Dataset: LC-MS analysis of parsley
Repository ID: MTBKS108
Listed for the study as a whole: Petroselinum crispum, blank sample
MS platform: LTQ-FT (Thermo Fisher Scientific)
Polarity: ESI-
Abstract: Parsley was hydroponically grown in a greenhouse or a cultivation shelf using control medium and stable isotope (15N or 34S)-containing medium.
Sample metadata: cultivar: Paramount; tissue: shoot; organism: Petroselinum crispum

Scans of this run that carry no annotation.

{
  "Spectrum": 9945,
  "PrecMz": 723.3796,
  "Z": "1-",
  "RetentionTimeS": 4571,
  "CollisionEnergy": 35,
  "ms2": [[397.451, 7], [398.244, 9], [639.008, 7], [677.313, 22], [678.190, 100]]
}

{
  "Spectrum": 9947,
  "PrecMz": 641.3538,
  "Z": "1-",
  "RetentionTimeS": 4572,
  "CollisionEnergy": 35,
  "ms2": [[211.180, 4], [623.288, 100]]
}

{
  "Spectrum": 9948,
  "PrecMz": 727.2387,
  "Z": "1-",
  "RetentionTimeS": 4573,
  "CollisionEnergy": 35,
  "ms2": [[309.255, 10], [341.047, 7], [353.178, 15], [371.170, 13], [395.205, 20], [457.269, 7], [501.111, 100], [503.306, 9], [515.169, 17], [519.184, 33], [533.157, 11], [537.238, 12], [551.135, 97], [643.285, 6], [679.520, 10], [680.288, 35], [683.444, 12], [709.099, 16]]
}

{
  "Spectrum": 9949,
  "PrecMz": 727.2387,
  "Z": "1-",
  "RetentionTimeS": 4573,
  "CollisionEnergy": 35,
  "ms2": [[341.094, 10], [353.259, 8], [371.341, 6], [395.156, 13], [457.213, 6], [489.360, 9], [501.121, 100], [502.280, 30], [519.243, 23], [520.247, 17], [537.073, 7], [538.494, 6], [551.103, 56], [552.202, 41], [637.480, 6], [644.150, 6], [683.176, 7], [709.240, 15]]
}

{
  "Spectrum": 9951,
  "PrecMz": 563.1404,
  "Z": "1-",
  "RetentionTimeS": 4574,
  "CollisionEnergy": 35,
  "ms2": [[269.024, 100], [431.217, 18], [503.102, 5]]
}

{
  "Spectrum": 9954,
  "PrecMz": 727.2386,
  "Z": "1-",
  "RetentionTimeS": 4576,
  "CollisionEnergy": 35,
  "ms2": [[340.232, 6], [341.021, 7], [353.322, 6], [371.105, 7], [395.416, 12], [411.480, 6], [489.439, 8], [501.187, 100], [502.194, 32], [515.214, 7], [519.141, 23], [520.383, 18], [533.281, 11], [537.308, 9], [551.278, 89], [552.218, 68], [683.321, 21], [710.242, 10]]
}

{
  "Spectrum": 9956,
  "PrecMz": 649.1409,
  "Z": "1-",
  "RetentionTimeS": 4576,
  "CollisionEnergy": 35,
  "ms2": [[587.462, 4], [604.387, 5], [605.642, 10], [606.281, 100], [610.154, 5], [617.051, 5], [631.320, 5]]
}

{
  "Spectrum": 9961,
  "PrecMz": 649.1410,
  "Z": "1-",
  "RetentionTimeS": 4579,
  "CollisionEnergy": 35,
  "ms2": [[503.898, 4], [604.680, 5], [606.168, 100]]
}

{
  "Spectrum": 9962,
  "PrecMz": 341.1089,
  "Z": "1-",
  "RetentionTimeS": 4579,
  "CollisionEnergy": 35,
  "ms2": [[112.912, 17], [118.943, 21], [131.011, 13], [142.967, 12], [149.100, 5], [161.049, 16], [178.827, 100], [183.082, 4], [255.147, 4], [279.325, 8], [281.189, 5], [297.270, 16], [323.359, 52], [325.171, 9]]
}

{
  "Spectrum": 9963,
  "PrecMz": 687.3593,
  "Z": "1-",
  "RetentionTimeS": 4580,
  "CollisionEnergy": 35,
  "ms2": [[310.179, 25], [353.196, 31], [435.211, 21], [536.469, 31], [558.202, 21], [581.018, 100], [592.300, 28], [605.303, 27], [620.224, 59], [623.724, 24], [624.775, 68], [641.943, 98], [644.159, 57], [650.196, 50], [655.440, 50], [666.059, 53], [668.173, 83], [670.427, 43]]
}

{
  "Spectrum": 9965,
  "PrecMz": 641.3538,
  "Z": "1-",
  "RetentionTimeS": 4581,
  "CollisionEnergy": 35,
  "ms2": [[211.086, 4], [624.479, 100]]
}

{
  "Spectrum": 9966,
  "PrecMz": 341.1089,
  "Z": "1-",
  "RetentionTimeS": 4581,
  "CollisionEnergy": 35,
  "ms2": [[113.009, 14], [118.937, 15], [143.058, 14], [160.952, 19], [178.924, 100], [279.273, 9], [280.919, 6], [297.254, 13], [322.296, 6], [323.216, 47], [325.243, 12], [326.144, 6]]
}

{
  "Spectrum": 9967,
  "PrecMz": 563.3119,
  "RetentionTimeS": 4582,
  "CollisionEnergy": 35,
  "ms2": [[269.049, 100], [431.138, 19], [443.195, 5], [503.206, 78]]
}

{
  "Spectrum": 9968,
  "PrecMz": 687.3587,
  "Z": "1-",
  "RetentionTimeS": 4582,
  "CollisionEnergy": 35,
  "ms2": [[388.353, 13], [406.284, 21], [509.245, 44], [528.224, 15], [557.052, 17], [568.030, 13], [581.042, 20], [607.453, 15], [614.375, 25], [620.065, 17], [624.155, 31], [641.094, 35], [641.831, 43], [642.492, 100], [644.302, 30], [648.138, 23], [652.008, 15], [671.336, 16]]
}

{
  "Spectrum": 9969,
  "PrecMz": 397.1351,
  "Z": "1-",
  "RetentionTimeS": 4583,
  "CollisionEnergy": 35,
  "ms2": [[143.049, 15], [178.906, 10], [235.143, 100], [245.139, 20], [253.112, 40], [276.984, 17], [281.314, 10], [283.255, 9], [287.098, 16], [305.134, 26], [313.204, 13], [323.309, 10], [335.365, 15], [351.165, 16], [353.064, 43], [361.156, 64], [369.021, 11], [379.284, 57]]
}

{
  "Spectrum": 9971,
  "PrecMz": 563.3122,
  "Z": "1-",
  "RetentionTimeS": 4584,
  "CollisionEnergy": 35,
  "ms2": [[269.064, 62], [431.262, 11], [503.276, 100]]
}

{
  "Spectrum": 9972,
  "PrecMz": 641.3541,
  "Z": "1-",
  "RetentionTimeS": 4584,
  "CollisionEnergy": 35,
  "ms2": [[624.355, 100]]
}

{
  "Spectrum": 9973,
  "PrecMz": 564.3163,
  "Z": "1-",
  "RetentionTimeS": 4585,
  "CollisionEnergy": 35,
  "ms2": [[269.078, 26], [270.179, 32], [432.324, 8], [503.308, 75], [504.282, 100]]
}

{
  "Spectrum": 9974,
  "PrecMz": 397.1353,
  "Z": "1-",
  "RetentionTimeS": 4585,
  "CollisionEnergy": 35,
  "ms2": [[118.864, 15], [142.874, 17], [161.022, 26], [217.079, 17], [221.278, 16], [235.083, 100], [263.240, 16], [283.067, 14], [287.270, 24], [305.326, 27], [323.170, 25], [335.264, 21], [339.311, 11], [351.073, 10], [351.701, 14], [353.162, 73], [361.285, 28], [379.319, 84]]
}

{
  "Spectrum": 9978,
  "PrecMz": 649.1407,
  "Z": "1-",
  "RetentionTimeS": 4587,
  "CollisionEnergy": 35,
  "ms2": [[605.222, 100]]
}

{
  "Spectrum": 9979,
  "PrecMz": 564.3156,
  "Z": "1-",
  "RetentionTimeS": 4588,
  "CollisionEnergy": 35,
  "ms2": [[269.151, 19], [270.065, 14], [432.270, 6], [503.292, 83], [504.273, 100]]
}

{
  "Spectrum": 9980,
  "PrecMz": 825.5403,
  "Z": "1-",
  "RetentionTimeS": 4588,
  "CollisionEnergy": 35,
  "ms2": [[765.695, 15], [766.368, 100]]
}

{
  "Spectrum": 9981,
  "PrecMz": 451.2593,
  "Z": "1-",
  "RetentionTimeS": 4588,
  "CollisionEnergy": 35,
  "ms2": [[253.191, 100]]
}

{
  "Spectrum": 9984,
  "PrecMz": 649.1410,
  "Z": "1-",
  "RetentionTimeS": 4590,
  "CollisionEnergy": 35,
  "ms2": [[605.279, 100]]
}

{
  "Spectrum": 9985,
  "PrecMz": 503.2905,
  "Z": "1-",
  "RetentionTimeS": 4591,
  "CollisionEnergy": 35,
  "ms2": [[277.243, 100]]
}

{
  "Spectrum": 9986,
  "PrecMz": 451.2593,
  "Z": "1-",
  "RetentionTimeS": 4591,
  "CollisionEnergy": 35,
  "ms2": [[253.280, 100]]
}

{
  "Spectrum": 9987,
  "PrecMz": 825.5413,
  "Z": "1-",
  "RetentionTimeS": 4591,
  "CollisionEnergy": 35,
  "ms2": [[765.980, 48], [766.594, 100]]
}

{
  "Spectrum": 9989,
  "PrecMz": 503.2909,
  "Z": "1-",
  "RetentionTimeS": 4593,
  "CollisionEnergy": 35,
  "ms2": [[277.195, 100]]
}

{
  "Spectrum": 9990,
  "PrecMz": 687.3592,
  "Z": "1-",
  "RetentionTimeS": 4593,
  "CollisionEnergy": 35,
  "ms2": [[281.292, 5], [599.242, 5], [623.339, 100], [640.600, 4], [641.298, 88], [643.250, 5], [669.303, 7]]
}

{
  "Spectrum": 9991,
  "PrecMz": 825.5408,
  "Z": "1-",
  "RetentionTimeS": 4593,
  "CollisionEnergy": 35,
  "ms2": [[279.311, 4], [764.913, 8], [765.514, 100]]
}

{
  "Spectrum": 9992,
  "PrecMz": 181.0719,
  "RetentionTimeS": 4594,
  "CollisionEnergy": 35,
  "ms2": [[59.045, 5], [70.989, 5], [84.942, 5], [89.024, 25], [100.933, 40], [112.968, 12], [114.953, 4], [118.936, 37], [130.923, 14], [143.020, 9], [148.987, 10], [161.016, 8], [162.999, 100]]
}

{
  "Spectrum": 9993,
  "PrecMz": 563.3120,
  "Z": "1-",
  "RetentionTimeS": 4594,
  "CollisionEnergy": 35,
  "ms2": [[269.242, 7], [270.235, 5], [271.149, 8], [503.271, 13], [504.326, 38], [505.329, 100]]
}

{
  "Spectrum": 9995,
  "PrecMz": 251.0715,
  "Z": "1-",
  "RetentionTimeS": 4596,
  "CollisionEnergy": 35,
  "ms2": [[137.049, 11], [179.143, 24], [193.166, 17], [207.111, 100], [208.193, 48], [209.212, 15], [222.249, 55], [223.122, 90], [233.102, 29]]
}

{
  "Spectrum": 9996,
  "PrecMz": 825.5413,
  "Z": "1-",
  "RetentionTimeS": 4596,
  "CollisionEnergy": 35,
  "ms2": [[764.943, 17], [765.547, 100]]
}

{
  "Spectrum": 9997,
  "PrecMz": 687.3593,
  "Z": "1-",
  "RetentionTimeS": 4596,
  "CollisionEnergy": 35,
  "ms2": [[304.039, 4], [587.788, 4], [597.192, 5], [623.452, 100], [631.107, 6], [640.659, 5], [641.340, 82], [643.393, 8], [651.163, 5], [651.977, 4], [666.875, 6], [669.121, 8]]
}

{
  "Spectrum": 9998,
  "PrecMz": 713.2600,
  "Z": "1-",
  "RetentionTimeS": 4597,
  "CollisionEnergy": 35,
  "ms2": [[297.248, 5], [311.115, 7], [369.308, 15], [505.278, 85], [519.295, 27], [523.299, 9], [537.218, 100], [698.299, 11]]
}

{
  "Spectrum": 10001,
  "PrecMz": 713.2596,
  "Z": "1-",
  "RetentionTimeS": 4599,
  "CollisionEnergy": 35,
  "ms2": [[369.243, 23], [383.238, 7], [505.265, 84], [519.322, 31], [523.180, 12], [537.264, 100], [538.147, 6], [698.282, 8]]
}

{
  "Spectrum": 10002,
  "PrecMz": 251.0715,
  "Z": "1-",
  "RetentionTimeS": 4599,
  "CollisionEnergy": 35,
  "ms2": [[124.986, 7], [148.997, 13], [179.028, 11], [189.172, 7], [193.177, 10], [205.894, 20], [207.141, 84], [208.078, 49], [209.006, 12], [222.116, 100], [223.060, 74], [233.187, 20], [235.181, 12]]
}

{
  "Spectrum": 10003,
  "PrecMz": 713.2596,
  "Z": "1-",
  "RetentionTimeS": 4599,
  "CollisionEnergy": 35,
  "ms2": [[207.048, 5], [311.284, 6], [369.211, 19], [370.232, 4], [383.233, 5], [505.208, 86], [506.272, 22], [519.273, 19], [520.229, 5], [523.321, 9], [537.232, 100], [538.254, 41], [551.371, 4], [698.134, 11]]
}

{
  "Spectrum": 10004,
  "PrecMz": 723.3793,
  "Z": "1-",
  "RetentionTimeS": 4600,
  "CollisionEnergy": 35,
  "ms2": [[223.065, 4], [235.282, 7], [365.238, 5], [391.088, 5], [397.269, 14], [464.710, 5], [466.148, 8], [484.112, 4], [593.276, 5], [660.260, 16], [662.885, 7], [668.958, 6], [676.708, 42], [677.331, 100], [679.410, 21]]
}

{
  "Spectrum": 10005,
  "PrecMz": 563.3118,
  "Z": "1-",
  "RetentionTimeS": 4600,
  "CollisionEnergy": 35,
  "ms2": [[269.133, 4], [271.160, 7], [503.299, 10], [504.521, 56], [505.422, 100]]
}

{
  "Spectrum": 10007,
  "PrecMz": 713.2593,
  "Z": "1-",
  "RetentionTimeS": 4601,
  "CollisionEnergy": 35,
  "ms2": [[369.210, 19], [383.273, 5], [505.282, 95], [506.287, 28], [519.282, 24], [520.290, 8], [523.248, 10], [537.254, 100], [538.280, 34], [698.207, 10], [699.232, 5]]
}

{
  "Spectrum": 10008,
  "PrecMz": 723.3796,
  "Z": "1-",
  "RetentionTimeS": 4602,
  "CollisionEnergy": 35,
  "ms2": [[255.092, 14], [397.424, 15], [415.321, 6], [527.097, 5], [677.188, 100], [679.070, 16], [696.794, 7], [703.240, 13], [705.380, 12]]
}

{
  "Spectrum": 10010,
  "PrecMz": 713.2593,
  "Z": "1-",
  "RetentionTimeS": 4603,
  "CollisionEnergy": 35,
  "ms2": [[370.247, 9], [371.206, 9], [383.332, 11], [384.341, 7], [505.204, 39], [506.197, 93], [507.318, 68], [519.205, 15], [520.336, 22], [521.361, 14], [523.440, 9], [537.290, 27], [538.307, 100], [539.211, 55], [552.287, 5], [697.459, 11], [699.253, 15], [700.273, 12]]
}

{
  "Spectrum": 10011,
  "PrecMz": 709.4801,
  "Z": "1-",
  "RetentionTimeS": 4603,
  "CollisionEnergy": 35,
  "ms2": [[279.255, 100], [280.313, 47], [447.204, 10], [448.480, 7], [478.206, 4], [664.010, 5], [692.045, 5]]
}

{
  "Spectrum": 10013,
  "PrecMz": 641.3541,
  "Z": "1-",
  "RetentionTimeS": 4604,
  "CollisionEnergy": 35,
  "ms2": [[211.144, 4], [387.391, 4], [622.882, 8], [623.506, 100]]
}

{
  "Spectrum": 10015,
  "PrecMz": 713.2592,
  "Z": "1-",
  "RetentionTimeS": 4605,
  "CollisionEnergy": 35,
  "ms2": [[343.324, 4], [369.193, 11], [370.181, 8], [505.452, 35], [506.299, 79], [507.368, 28], [519.290, 5], [520.375, 20], [521.223, 17], [523.262, 5], [524.242, 10], [537.150, 33], [538.185, 100], [539.381, 46], [552.634, 5], [699.329, 19], [700.195, 9]]
}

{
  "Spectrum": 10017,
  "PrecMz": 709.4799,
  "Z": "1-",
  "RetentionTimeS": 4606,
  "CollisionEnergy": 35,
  "ms2": [[279.261, 100], [280.329, 46], [447.341, 17], [448.302, 10], [477.132, 7]]
}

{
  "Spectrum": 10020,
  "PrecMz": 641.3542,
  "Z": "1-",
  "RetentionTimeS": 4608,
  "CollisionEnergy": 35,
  "ms2": [[211.168, 4], [623.391, 100]]
}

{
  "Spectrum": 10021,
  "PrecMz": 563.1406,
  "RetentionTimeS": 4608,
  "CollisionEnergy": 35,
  "ms2": [[269.039, 20], [503.222, 100]]
}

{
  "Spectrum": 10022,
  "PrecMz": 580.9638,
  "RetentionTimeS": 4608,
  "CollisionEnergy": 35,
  "ms2": [[281.049, 23], [319.144, 12], [331.136, 52], [350.234, 18], [381.194, 24], [405.355, 23], [477.803, 25], [487.045, 18], [497.065, 12], [503.363, 100], [534.289, 32], [536.870, 71], [537.667, 15], [544.895, 17], [545.918, 18], [549.869, 16], [563.946, 14], [571.257, 16]]
}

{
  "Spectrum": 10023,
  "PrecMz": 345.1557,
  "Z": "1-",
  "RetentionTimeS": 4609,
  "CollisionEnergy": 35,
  "ms2": [[101.080, 7], [113.109, 7], [147.068, 6], [158.957, 17], [160.950, 80], [183.085, 100], [216.148, 7], [225.120, 7], [233.123, 6], [244.195, 5], [257.067, 6], [285.093, 16], [286.969, 4], [301.011, 44], [309.135, 6], [311.030, 4], [317.085, 7], [327.079, 63]]
}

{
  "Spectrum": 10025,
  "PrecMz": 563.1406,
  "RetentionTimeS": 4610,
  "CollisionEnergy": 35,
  "ms2": [[269.039, 26], [431.164, 5], [503.174, 100]]
}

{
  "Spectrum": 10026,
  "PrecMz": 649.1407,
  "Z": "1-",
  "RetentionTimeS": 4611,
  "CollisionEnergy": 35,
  "ms2": [[487.981, 5], [563.911, 6], [587.179, 5], [605.309, 5], [606.217, 100], [613.547, 6], [631.591, 12]]
}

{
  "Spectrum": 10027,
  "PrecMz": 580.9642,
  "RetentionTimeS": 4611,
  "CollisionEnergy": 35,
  "ms2": [[235.236, 43], [245.148, 21], [269.012, 33], [281.006, 25], [286.227, 41], [331.045, 100], [381.114, 95], [391.450, 16], [431.422, 32], [460.918, 23], [491.179, 18], [503.308, 41], [510.877, 18], [521.370, 15], [534.170, 25], [537.287, 19], [546.460, 21], [547.922, 16]]
}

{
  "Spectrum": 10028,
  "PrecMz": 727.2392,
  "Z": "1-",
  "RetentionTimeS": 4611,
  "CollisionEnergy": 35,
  "ms2": [[280.299, 13], [311.312, 12], [337.141, 13], [351.101, 10], [368.085, 24], [501.102, 100], [509.344, 14], [519.364, 50], [533.205, 26], [551.161, 87], [565.135, 24], [585.242, 13], [643.118, 23], [653.457, 23], [663.095, 21], [683.327, 38], [690.718, 11], [709.358, 40]]
}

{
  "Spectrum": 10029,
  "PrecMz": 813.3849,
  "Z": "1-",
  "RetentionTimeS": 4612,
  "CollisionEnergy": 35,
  "ms2": [[249.231, 26], [283.240, 40], [482.351, 6], [501.576, 6], [519.328, 10], [711.387, 5], [719.519, 7], [750.147, 6], [751.397, 100], [767.082, 57], [769.250, 62], [777.284, 7]]
}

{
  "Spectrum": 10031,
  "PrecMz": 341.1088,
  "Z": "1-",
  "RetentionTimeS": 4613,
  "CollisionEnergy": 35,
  "ms2": [[101.057, 7], [112.959, 12], [118.995, 11], [142.947, 11], [161.017, 12], [178.976, 100], [182.933, 5], [279.166, 12], [280.794, 4], [297.335, 12], [323.215, 57], [325.259, 13], [325.936, 5]]
}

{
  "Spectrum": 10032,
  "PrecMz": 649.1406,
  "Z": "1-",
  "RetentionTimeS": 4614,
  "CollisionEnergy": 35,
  "ms2": [[592.080, 9], [605.559, 10], [606.204, 100], [631.451, 12]]
}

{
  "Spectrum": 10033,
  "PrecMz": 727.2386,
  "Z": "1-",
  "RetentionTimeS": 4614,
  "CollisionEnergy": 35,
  "ms2": [[309.177, 13], [312.037, 12], [341.128, 29], [353.222, 28], [367.386, 13], [371.195, 19], [395.183, 26], [501.270, 71], [515.304, 24], [519.212, 34], [551.192, 100], [574.340, 10], [606.463, 10], [643.297, 12], [662.914, 27], [683.274, 49], [693.317, 17], [709.722, 11]]
}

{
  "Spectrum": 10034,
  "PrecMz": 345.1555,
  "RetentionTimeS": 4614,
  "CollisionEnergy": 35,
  "ms2": [[100.892, 6], [113.105, 4], [158.827, 8], [161.028, 43], [179.212, 5], [183.091, 100], [218.832, 5], [267.184, 4], [281.020, 5], [283.234, 9], [285.183, 12], [301.060, 27], [326.344, 5], [327.115, 34]]
}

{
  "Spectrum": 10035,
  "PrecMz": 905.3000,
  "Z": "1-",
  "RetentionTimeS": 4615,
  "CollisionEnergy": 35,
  "ms2": [[351.088, 9], [470.149, 6], [471.248, 18], [515.161, 10], [644.154, 8], [661.003, 7], [663.041, 11], [693.091, 20], [697.520, 14], [711.169, 50], [713.484, 14], [728.976, 8], [729.578, 8], [857.197, 11], [860.559, 7], [873.105, 10], [885.919, 44], [887.154, 100]]
}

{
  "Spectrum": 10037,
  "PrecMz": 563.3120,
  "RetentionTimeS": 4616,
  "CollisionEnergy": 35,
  "ms2": [[269.089, 67], [431.163, 12], [503.263, 100]]
}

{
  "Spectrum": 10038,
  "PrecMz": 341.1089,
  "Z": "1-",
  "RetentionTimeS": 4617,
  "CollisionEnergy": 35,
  "ms2": [[100.981, 14], [112.998, 19], [119.004, 17], [131.015, 7], [143.039, 9], [148.936, 11], [160.998, 19], [178.949, 100], [183.981, 6], [253.100, 5], [279.290, 10], [281.007, 7], [297.147, 27], [298.298, 6], [305.338, 5], [322.716, 32], [323.351, 44], [325.233, 17]]
}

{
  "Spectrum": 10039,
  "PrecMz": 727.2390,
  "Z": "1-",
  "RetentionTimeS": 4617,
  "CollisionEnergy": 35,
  "ms2": [[245.947, 13], [333.373, 13], [395.074, 28], [409.189, 16], [416.838, 13], [489.290, 22], [501.245, 98], [502.249, 86], [520.363, 50], [533.304, 13], [534.192, 20], [551.120, 75], [552.181, 100], [639.968, 18], [681.796, 23], [683.602, 25], [709.179, 20], [710.105, 23]]
}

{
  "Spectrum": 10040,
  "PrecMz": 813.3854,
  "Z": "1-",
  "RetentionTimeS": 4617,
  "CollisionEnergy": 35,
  "ms2": [[249.251, 13], [283.156, 30], [519.155, 19], [575.538, 4], [728.698, 5], [750.482, 5], [751.439, 100], [767.216, 17], [769.198, 23], [795.495, 14]]
}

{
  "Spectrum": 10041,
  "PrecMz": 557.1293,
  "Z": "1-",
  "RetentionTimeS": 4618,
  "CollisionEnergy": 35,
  "ms2": [[513.182, 100]]
}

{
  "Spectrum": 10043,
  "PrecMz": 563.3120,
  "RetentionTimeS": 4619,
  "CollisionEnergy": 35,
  "ms2": [[269.087, 100], [431.216, 18], [503.401, 79]]
}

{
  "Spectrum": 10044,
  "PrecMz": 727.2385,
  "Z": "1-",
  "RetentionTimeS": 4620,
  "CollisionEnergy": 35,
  "ms2": [[278.977, 8], [326.267, 14], [352.072, 8], [354.328, 16], [370.200, 11], [409.359, 8], [458.135, 10], [501.224, 100], [502.279, 52], [519.006, 23], [534.375, 10], [538.262, 15], [551.304, 64], [552.334, 75], [572.312, 9], [643.849, 16], [709.807, 22], [710.467, 26]]
}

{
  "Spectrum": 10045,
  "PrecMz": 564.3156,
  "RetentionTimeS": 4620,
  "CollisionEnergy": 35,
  "ms2": [[269.107, 72], [270.096, 94], [270.871, 4], [425.214, 4], [431.094, 6], [432.144, 17], [503.361, 67], [504.397, 100]]
}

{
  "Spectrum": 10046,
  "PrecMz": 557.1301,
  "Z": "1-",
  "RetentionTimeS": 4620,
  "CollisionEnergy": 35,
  "ms2": [[471.223, 5], [513.112, 100], [539.273, 10]]
}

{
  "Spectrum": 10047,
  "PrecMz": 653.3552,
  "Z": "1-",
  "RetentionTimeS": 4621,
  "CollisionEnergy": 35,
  "ms2": [[355.323, 7], [399.337, 7], [417.138, 16], [447.053, 6], [459.070, 11], [551.218, 7], [573.056, 4], [589.657, 5], [591.280, 5], [593.484, 11], [607.303, 13], [609.197, 12], [634.837, 22], [635.458, 100]]
}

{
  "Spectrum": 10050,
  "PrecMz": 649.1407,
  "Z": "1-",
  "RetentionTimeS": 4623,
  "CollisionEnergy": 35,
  "ms2": [[605.208, 100]]
}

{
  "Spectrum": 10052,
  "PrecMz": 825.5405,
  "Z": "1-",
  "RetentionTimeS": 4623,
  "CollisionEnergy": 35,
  "ms2": [[765.812, 14], [766.562, 100]]
}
